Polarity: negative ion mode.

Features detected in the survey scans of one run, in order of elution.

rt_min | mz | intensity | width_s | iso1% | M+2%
6.10 | 117.927 | 9.1e0 | 4 | - | -
6.11 | 162.982 | 1.1e1 | 6 | - | -
6.11 | 127.870 | 6.1e0 | 4 | - | -
6.11 | 619.333 | 1.1e1 | 6 | - | -
6.12 | 429.174 | 3.0e1 | 5 | - | -
6.14 | 117.930 | 1.3e1 | 18 | - | -
6.14 | 603.309 | 6.1e0 | 3 | - | -
6.16 | 358.029 | 6.1e0 | 4 | - | -
6.16 | 127.877 | 5.1e0 | 4 | - | -
6.18 | 641.120 | 1.7e1 | 6 | - | -
6.19 | 127.870 | 1.3e1 | 4 | - | -
6.20 | 521.331 | 2.5e1 | 6 | - | -
6.20 | 597.134 | 7.1e0 | 4 | - | -
6.20 | 134.896 | 5.8e0 | 3 | - | -
6.20 | 836.346 | 5.1e0 | 3 | - | -
6.20 | 128.935 | 3.0e0 | 4 | - | -
6.21 | 551.170 | 1.9e1 | 5 | - | -
6.21 | 206.979 | 1.5e1 | 4 | - | -
6.21 | 162.846 | 6.3e0 | 3 | - | -
6.21 | 442.128 | 6.1e0 | 2 | - | -
6.22 | 178.974 | 9.1e0 | 5 | - | -
6.22 | 133.009 | 6.1e0 | 3 | - | -
6.24 | 101.948 | 9.1e0 | 5 | - | -
6.25 | 125.879 | 1.3e1 | 11 | - | -
6.25 | 134.984 | 1.0e1 | 3 | - | -
6.25 | 125.930 | 5.1e0 | 5 | - | -
6.26 | 162.981 | 1.6e1 | 5 | - | -
6.26 | 597.138 | 5.1e0 | 6 | - | -
6.27 | 102.947 | 2.5e1 | 10 | - | -
6.27 | 837.299 | 8.1e0 | 4 | - | -
6.28 | 162.889 | 6.1e0 | 3 | - | -
6.28 | 675.348 | 3.0e0 | 3 | - | -
6.32 | 103.921 | 1.3e1 | 9 | - | -
6.32 | 183.010 | 1.8e1 | 8 | - | -
6.32 | 503.319 | 5.1e0 | 3 | - | -
6.34 | 492.103 | 2.8e1 | 5 | - | -
6.34 | 114.937 | 8.1e0 | 4 | - | -
6.34 | 617.341 | 4.1e0 | 6 | - | -
6.35 | 596.118 | 1.2e1 | 8 | - | -
6.35 | 645.314 | 4.1e0 | 5 | - | -
